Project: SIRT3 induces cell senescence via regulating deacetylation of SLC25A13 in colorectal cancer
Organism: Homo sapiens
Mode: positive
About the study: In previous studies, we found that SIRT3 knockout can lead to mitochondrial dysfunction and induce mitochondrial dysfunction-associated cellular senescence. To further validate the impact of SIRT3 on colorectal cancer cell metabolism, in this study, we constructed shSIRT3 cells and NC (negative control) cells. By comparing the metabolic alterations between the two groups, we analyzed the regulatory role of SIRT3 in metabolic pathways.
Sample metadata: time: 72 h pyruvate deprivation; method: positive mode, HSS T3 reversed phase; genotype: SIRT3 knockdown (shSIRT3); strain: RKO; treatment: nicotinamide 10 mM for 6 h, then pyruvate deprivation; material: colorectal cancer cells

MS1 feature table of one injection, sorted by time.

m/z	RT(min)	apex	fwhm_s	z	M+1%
779.6965	9.70	4.7e5	8	-	-
705.1349	9.72	3.1e5	30	-	-
456.1231	9.74	2.9e6	5	1	18
110.5215	9.74	7.4e5	11	-	-
323.2046	9.75	3.1e5	9	-	-
260.2205	9.75	3.1e5	4	-	-
146.0593	9.77	1.1e6	6	-	-
388.2240	9.77	5.4e5	9	-	-
345.1865	9.77	3.9e5	8	-	-
112.5193	9.77	3.5e5	11	-	-
194.6159	9.77	3.2e5	8	-	-
168.1011	9.79	5.7e5	9	-	-
471.3042	9.79	4.7e5	4	-	-
214.1062	9.79	4.6e5	9	-	-
153.0102	9.79	4.4e5	121	-	-
303.8820	9.79	3.7e5	29	-	-
150.0906	9.79	2.6e5	4	-	-
228.1219	9.80	2.2e6	5	-	-
182.1167	9.80	2.1e6	5	1	9
244.2258	9.80	1.8e6	5	-	-
262.9861	9.84	3.1e5	4	-	-
234.9914	9.84	3.0e5	4	-	-
276.0177	9.84	3.0e5	4	-	-
403.0902	9.85	4.7e5	10	-	-
779.3312	9.85	3.6e5	25	-	-
659.7436	9.85	2.8e5	19	-	-
352.2439	9.85	2.6e5	4	-	-
316.2829	9.87	2.6e5	5	-	-
558.2450	9.89	2.7e6	5	1	24
167.1059	9.89	4.3e5	7	-	-
211.1682	9.89	3.8e5	5	-	-
110.5216	9.90	1.0e6	27	-	-
361.1407	9.90	7.9e5	6	-	-
183.0772	9.92	1.7e6	5	-	-
604.3228	9.92	1.5e6	6	1	32
769.2374	9.92	3.9e5	11	-	-
111.0551	9.92	3.2e5	151	-	-
287.0130	9.92	2.8e5	4	-	-
129.1269	9.93	5.1e5	11	-	-
705.3015	9.93	3.6e5	7	-	-
355.0614	9.95	2.5e6	21	-	-
262.1059	9.95	1.7e6	5	-	-
260.2570	9.95	9.8e5	5	-	-
216.1008	9.95	9.5e5	5	-	-
545.2609	9.97	3.0e5	6	-	-
273.1340	9.98	8.6e5	7	2	28
293.1035	9.98	5.3e5	4	-	-
141.0903	9.98	2.7e5	124	-	-
212.1634	10.00	1.4e6	5	-	-
230.1739	10.00	8.8e5	5	-	-
225.0139	10.00	5.9e5	5	-	-
252.1556	10.00	4.8e5	5	-	-
779.7871	10.00	4.3e5	8	-	-
145.1216	10.01	3.8e5	12	-	-
857.4647	10.01	3.3e5	20	-	-
284.0547	10.03	1.9e6	8	1	13
359.2342	10.03	1.3e6	8	1	22
180.1209	10.03	1.1e6	8	2	22
356.0648	10.03	6.3e5	22	-	-
372.7304	10.03	5.6e5	5	2	49
418.2599	10.03	4.4e5	13	-	-
83.0857	10.03	3.5e5	20	-	-
257.2209	10.05	1.5e6	5	-	-
279.2027	10.05	4.2e5	5	-	-
193.1302	10.05	3.8e5	4	-	-
232.1354	10.05	3.4e5	9	-	-
97.5144	10.05	3.0e5	42	-	-
89.0711	10.05	2.8e5	7	-	-
269.1998	10.08	3.3e6	5	1	19
263.0764	10.08	5.4e5	8	-	-
714.7213	10.08	3.4e5	6	-	-
242.2829	10.08	2.9e5	6	-	-
268.1920	10.10	5.5e5	5	-	-
155.9928	10.10	3.6e5	60	-	-
340.1558	10.11	2.4e6	5	1	19
195.1595	10.11	1.4e6	5	-	-
372.1819	10.11	9.2e5	5	-	-
117.9592	10.11	5.4e5	48	-	-
714.8891	10.11	3.2e5	20	-	-
216.1947	10.13	4.4e6	5	1	13
318.2985	10.13	9.2e5	6	-	-
238.1764	10.13	7.5e5	5	-	-
198.1842	10.13	6.9e5	5	-	-
153.0191	10.13	4.4e5	4	-	-
395.1249	10.13	3.7e5	4	-	-
79.0419	10.13	3.4e5	184	-	-
163.1473	10.13	3.1e5	5	-	-
400.2494	10.13	2.9e5	12	-	-
181.1577	10.14	3.7e5	6	-	-
193.1214	10.14	2.7e5	4	-	-
384.2936	10.16	3.7e5	6	-	-
393.2226	10.16	3.3e5	4	-	-
128.0885	10.16	2.9e5	27	-	-
367.2668	10.16	2.9e5	7	-	-
123.1164	10.18	2.8e5	51	-	-
389.2488	10.18	2.6e5	4	-	-
112.5195	10.19	7.1e5	39	-	-
160.9829	10.19	2.8e5	43	-	-
275.2699	10.21	2.4e6	6	-	-
779.4228	10.21	5.3e5	24	-	-
170.4685	10.21	2.8e5	20	-	-
335.2199	10.21	2.6e5	11	-	-
156.9899	10.23	4.5e6	107	-	-
158.9853	10.23	1.7e6	102	-	-
296.2547	10.23	9.9e5	6	-	-
260.1670	10.23	9.8e5	4	-	-
178.0346	10.24	2.3e6	5	-	-
528.2345	10.24	2.1e6	4	-	-
111.5217	10.24	1.9e6	99	-	-
301.2831	10.24	1.4e6	5	-	-
378.3193	10.24	9.5e5	5	-	-
256.2622	10.24	9.1e5	9	-	-
583.5141	10.24	7.7e5	4	-	-
714.4721	10.24	3.5e5	9	-	-
307.0817	10.24	3.2e5	15	-	-
367.1302	10.26	4.3e6	6	1	18
120.0252	10.26	2.1e6	91	-	-
111.5188	10.26	9.5e5	15	-	-
138.9947	10.26	8.6e5	122	-	-
769.1466	10.26	6.0e5	8	-	-
108.5174	10.26	4.7e5	45	-	-
334.2932	10.27	2.8e6	5	1	21
362.3243	10.27	2.2e6	6	1	20
99.5122	10.27	1.4e6	97	-	-
115.9638	10.27	1.2e6	61	-	-
406.3505	10.27	5.2e5	5	-	-
466.1982	10.27	5.1e5	5	-	-
779.7880	10.27	3.3e5	11	-	-
242.2460	10.27	2.9e5	7	-	-
219.0178	10.27	2.7e5	14	-	-
228.1218	10.29	1.0e6	8	-	-
182.1167	10.29	9.7e5	8	-	-
100.5099	10.29	6.9e5	30	-	-
624.3915	10.29	3.8e5	4	-	-
857.3650	10.29	3.4e5	9	-	-
186.2207	10.30	2.5e6	5	1	16
265.0957	10.30	1.0e6	6	-	-
110.5216	10.30	1.0e6	7	-	-
1049.3206	10.30	9.4e5	8	-	-
91.5047	10.30	7.1e5	28	-	-
115.0751	10.30	2.9e5	54	-	-
1049.0698	10.32	1.2e6	9	-	-
316.2829	10.32	1.2e6	6	-	-
839.6574	10.32	1.1e6	9	-	-
839.2560	10.32	9.5e5	8	1	31
839.8577	10.32	7.8e5	8	-	-
1049.5705	10.32	5.4e5	10	-	-
1049.8206	10.32	5.4e5	5	-	-
840.0583	10.32	4.8e5	9	-	-
839.0552	10.32	4.6e5	9	-	-
1048.5679	10.32	4.1e5	12	-	-
331.2824	10.34	1.8e6	9	1	22
839.4574	10.34	1.3e6	9	-	-
313.2719	10.34	8.9e5	29	-	-
714.7218	10.34	4.7e5	7	-	-
216.1009	10.34	3.7e5	5	-	-
302.2131	10.34	3.5e5	4	-	-
114.0163	10.34	3.5e5	30	-	-
295.6407	10.34	3.2e5	12	-	-
335.1041	10.35	2.7e6	6	1	17
254.2464	10.35	2.1e6	7	1	19
160.0419	10.35	1.9e6	6	-	-
176.0698	10.35	1.2e6	6	-	-
357.0860	10.35	6.6e5	5	-	-
288.2517	10.35	6.6e5	6	-	-
262.1060	10.35	6.5e5	7	-	-
1048.8190	10.37	6.7e5	8	-	-
90.0915	10.37	4.4e5	38	-	-
659.8986	10.37	2.8e5	7	-	-
529.3682	10.38	2.2e6	5	1	31
481.3095	10.38	1.5e6	82	-	-
306.2082	10.38	3.8e5	5	-	-
779.6954	10.38	3.6e5	10	-	-
298.1269	10.38	3.2e5	7	-	-
606.3390	10.38	3.0e5	7	-	-
289.2470	10.40	2.2e6	6	1	17
198.1843	10.40	2.1e6	6	1	13
439.2989	10.40	1.9e6	54	-	-
382.1523	10.40	1.8e6	6	1	16
180.1738	10.40	1.4e6	6	-	-
245.1736	10.40	6.0e5	7	-	-
163.1474	10.40	5.7e5	6	-	-
208.1687	10.40	5.6e5	6	-	-
181.1578	10.40	5.0e5	6	-	-
295.2252	10.40	4.9e5	7	-	-
282.1451	10.40	4.5e5	5	-	-
256.1318	10.40	3.9e5	5	-	-
348.2726	10.40	3.0e5	5	-	-
209.1526	10.40	3.0e5	7	-	-
227.1629	10.40	2.9e5	5	-	-
200.2363	10.43	1.4e6	6	-	-
418.3867	10.43	8.0e5	5	-	-
353.2282	10.43	4.0e5	8	-	-
112.9665	10.43	3.7e5	27	-	-
414.3303	10.45	2.0e6	5	1	31
462.3402	10.45	9.1e5	7	1	23
258.2777	10.46	7.3e5	4	-	-
169.0487	10.46	5.7e5	6	-	-
180.1010	10.46	3.8e5	6	-	-
316.2830	10.46	3.2e5	5	-	-
247.1543	10.48	8.4e5	12	-	-
94.0451	10.48	7.0e5	63	-	-
273.1252	10.48	5.0e5	5	-	-
440.3015	10.48	3.3e5	32	-	-
529.1804	10.48	3.1e5	11	-	-
166.9899	10.48	2.9e5	65	-	-
89.5068	10.49	1.8e6	56	-	-
453.1859	10.49	7.6e5	4	-	-
99.0137	10.49	4.2e5	10	-	-
172.9556	10.49	3.3e5	25	-	-
714.8057	10.49	3.0e5	11	-	-
250.1107	10.51	2.1e6	6	1	15
244.2622	10.51	2.0e6	5	1	17
276.2671	10.51	9.5e5	6	-	-
225.1586	10.51	7.9e5	5	-	-
257.1305	10.51	5.9e5	4	-	-
484.3008	10.51	4.3e5	5	-	-
476.2621	10.51	3.9e5	10	-	-
260.2359	10.51	3.8e5	4	-	-
260.1479	10.51	3.0e5	4	-	-
304.2829	10.52	1.4e6	4	-	-
169.0600	10.52	7.7e5	6	-	-
214.2518	10.52	6.5e5	6	-	-
151.1110	10.52	5.3e5	17	-	-
687.2114	10.54	1.5e6	10	1	37
528.1771	10.54	8.5e5	15	-	-
466.3273	10.56	1.6e6	61	-	-
445.1833	10.56	1.2e6	6	1	31
155.9929	10.56	5.1e5	14	-	-
93.0700	10.56	3.7e5	26	-	-
169.1215	10.56	3.7e5	15	-	-
353.1146	10.56	3.5e5	12	-	-
110.0230	10.56	3.4e5	12	-	-
133.1006	10.56	3.2e5	17	-	-
280.2619	10.57	3.3e6	6	1	20
248.1468	10.57	3.1e5	11	-	-
198.0162	10.57	2.9e5	28	-	-
431.2041	10.59	1.3e6	12	-	-
448.2306	10.59	5.6e5	8	-	-
274.1820	10.60	4.6e5	4	-	-
137.0591	10.60	3.3e5	75	-	-
155.1059	10.62	3.0e5	11	-	-
183.9877	10.64	1.2e6	7	-	-
286.2724	10.64	1.2e6	8	1	20
268.2620	10.64	6.4e5	6	-	-
243.2054	10.64	4.7e5	4	-	-
214.1790	10.64	4.2e5	6	-	-
119.0852	10.65	1.7e6	7	-	-
167.9928	10.65	6.8e5	5	-	-
330.2041	10.67	2.4e6	10	2	37
251.1992	10.67	2.8e5	8	-	-
445.1833	10.68	1.9e6	6	1	28
421.1081	10.68	1.0e6	16	-	-
324.2856	10.68	6.7e5	3	-	-
98.0136	10.68	6.4e5	73	-	-
462.2097	10.68	5.5e5	5	-	-
97.5144	10.68	4.6e5	5	-	-
99.0137	10.68	3.7e5	11	-	-
444.1840	10.68	3.3e5	22	-	-
310.1604	10.68	3.0e5	7	-	-
523.7982	10.70	5.1e5	17	-	-
271.2253	10.70	4.7e5	100	-	-
75.5752	10.70	4.4e5	4	-	-
399.1262	10.70	3.8e5	7	-	-
295.6471	10.70	2.9e5	16	-	-
346.3295	10.71	3.5e6	4	1	23
127.0385	10.71	2.5e6	85	-	-
797.6329	10.71	1.4e6	5	1	44
659.4011	10.71	9.2e5	9	1	36
369.3463	10.71	6.8e5	7	-	-
416.1527	10.71	6.7e5	11	-	-
112.5194	10.71	5.8e5	8	-	-
233.1093	10.71	5.7e5	5	-	-
96.8421	10.71	5.3e5	6	-	-
343.2936	10.73	1.9e6	6	-	-
524.7983	10.73	4.2e5	12	-	-
240.2309	10.73	3.4e5	5	-	-
169.0851	10.73	2.7e5	28	-	-
80.0497	10.75	3.9e6	12	-	-
523.2969	10.75	7.6e5	11	-	-
478.3270	10.75	5.7e5	26	-	-
124.0829	10.75	3.5e5	22	-	-
239.2357	10.75	3.4e5	59	-	-
284.9595	10.76	5.1e5	4	-	-
535.2958	10.76	3.7e5	12	-	-
258.2049	10.76	3.5e5	4	-	-
221.1525	10.76	2.7e5	24	-	-
123.0549	10.78	3.2e6	103	-	-
991.6664	10.78	1.6e6	10	1	52
306.1500	10.78	1.3e6	16	2	26
499.3457	10.78	1.2e6	22	-	-
207.0940	10.78	6.2e5	4	-	-
214.2517	10.78	6.1e5	5	-	-
447.1987	10.78	6.1e5	5	-	-
297.1316	10.78	5.5e5	6	-	-
286.9566	10.78	4.7e5	5	-	-
318.6556	10.78	4.7e5	18	-	-
151.0746	10.78	3.7e5	13	-	-
129.0654	10.78	3.5e5	36	-	-
496.2885	10.78	3.4e5	11	-	-
289.0464	10.78	2.9e5	4	-	-
429.1885	10.79	1.2e6	6	-	-
338.2587	10.79	9.4e5	8	-	-
188.1060	10.79	4.5e5	6	-	-
318.1598	10.79	4.0e5	23	-	-
84.0830	10.79	3.9e5	5	-	-
195.1370	10.79	2.8e5	13	-	-
1018.6841	10.79	2.7e5	11	-	-
149.0703	10.79	2.6e5	37	-	-
534.2931	10.81	1.2e6	12	-	-
316.6579	10.81	7.4e5	15	-	-
496.3678	10.81	7.1e5	18	-	-
307.1476	10.81	5.8e5	20	-	-
496.3862	10.81	4.6e5	16	-	-
296.1447	10.82	4.1e6	19	2	34
122.0961	10.82	2.8e6	58	-	-
270.3139	10.82	8.4e5	4	-	-
625.5155	10.82	4.3e5	69	-	-
328.3191	10.82	3.0e5	6	-	-
255.1577	10.82	3.0e5	4	-	-
627.5306	10.82	2.9e5	45	-	-
145.1216	10.82	2.7e5	9	-	-
316.3192	10.84	2.8e6	7	1	19
195.0642	10.84	1.7e6	7	-	-
123.0801	10.84	4.7e5	35	-	-
325.1668	10.84	3.3e5	5	-	-
294.1574	10.84	3.0e5	6	-	-
317.6581	10.86	1.2e6	20	-	-
1017.6827	10.86	6.0e5	12	-	-
272.2932	10.86	5.3e5	7	-	-
537.3059	10.86	2.6e5	13	-	-
152.9941	10.87	6.6e5	82	-	-
288.2517	10.87	4.3e5	4	-	-
520.3239	10.87	4.0e5	26	-	-
151.0607	10.87	2.6e5	167	-	-
284.2931	10.89	1.8e6	6	1	19
470.2854	10.89	1.4e6	5	-	-
342.2982	10.89	6.0e5	4	-	-
399.1265	10.89	3.9e5	15	-	-
99.0135	10.89	3.5e5	15	-	-
447.1989	10.90	1.4e6	5	-	-
133.0641	10.90	4.6e5	8	-	-
372.3087	10.92	1.3e6	4	-	-
440.2747	10.92	6.5e5	4	-	-
139.1111	10.92	5.2e5	31	-	-
228.2673	10.92	4.9e5	6	-	-
296.2568	10.92	2.6e5	12	-	-
512.3320	10.93	3.9e6	6	1	31
326.2130	10.93	2.3e6	5	1	21
236.1399	10.93	6.8e5	4	-	-
306.2774	10.93	5.8e5	5	-	-
412.3033	10.93	4.8e5	5	-	-
97.5144	10.93	4.7e5	25	-	-
181.9874	10.93	2.7e5	24	-	-
210.1842	10.93	2.7e5	6	-	-
80.0498	10.95	3.5e6	15	-	-
109.5214	10.95	2.2e6	97	-	-
91.0543	10.95	1.5e6	5	-	-
212.2360	10.95	4.2e5	3	-	-
271.1525	10.95	3.5e5	6	-	-
332.3140	10.95	3.4e5	7	-	-
186.0904	10.96	3.9e6	5	-	-
96.8410	10.96	8.9e5	10	-	-
153.9926	10.96	8.2e5	109	-	-
313.2355	10.96	5.6e5	7	-	-
391.2820	10.96	5.4e5	100	-	-
467.3305	10.96	4.1e5	68	-	-
198.0162	10.96	3.0e5	41	-	-
526.3747	10.98	1.1e6	32	-	-
440.3116	10.98	8.1e5	19	-	-
242.2829	10.98	3.9e5	7	-	-
345.0849	11.00	2.5e6	7	1	28
256.2984	11.00	2.3e6	6	1	25
88.0217	11.00	1.6e6	5	-	-
788.5409	11.00	9.5e5	62	-	-
435.1647	11.00	8.8e5	5	-	-
437.1622	11.00	3.7e5	4	-	-
772.9334	11.00	3.4e5	6	2	76
352.3050	11.01	4.0e6	5	1	22
171.1483	11.01	1.6e6	9	-	-
155.1535	11.01	1.4e6	7	-	-
546.3511	11.01	1.2e6	23	1	33
112.5194	11.01	6.5e5	15	-	-
121.0426	11.01	4.2e5	6	-	-
205.0849	11.01	3.2e5	5	-	-
137.0703	11.01	2.8e5	14	-	-
250.1763	11.03	3.0e6	6	-	-
113.0165	11.03	1.3e6	57	-	-
193.1577	11.03	1.2e6	7	-	-
273.2521	11.03	1.1e6	6	-	-
354.3345	11.03	1.0e6	6	-	-
190.0488	11.03	9.0e5	6	-	-
175.1473	11.03	7.2e5	7	-	-
353.2968	11.03	3.0e5	7	-	-
121.0281	11.03	2.6e5	4	-	-
132.5307	11.04	1.3e6	65	-	-
211.1682	11.04	9.9e5	6	-	-
202.1124	11.04	5.8e5	6	-	-
701.2127	11.04	4.2e5	6	-	-
245.1735	11.04	3.7e5	6	-	-
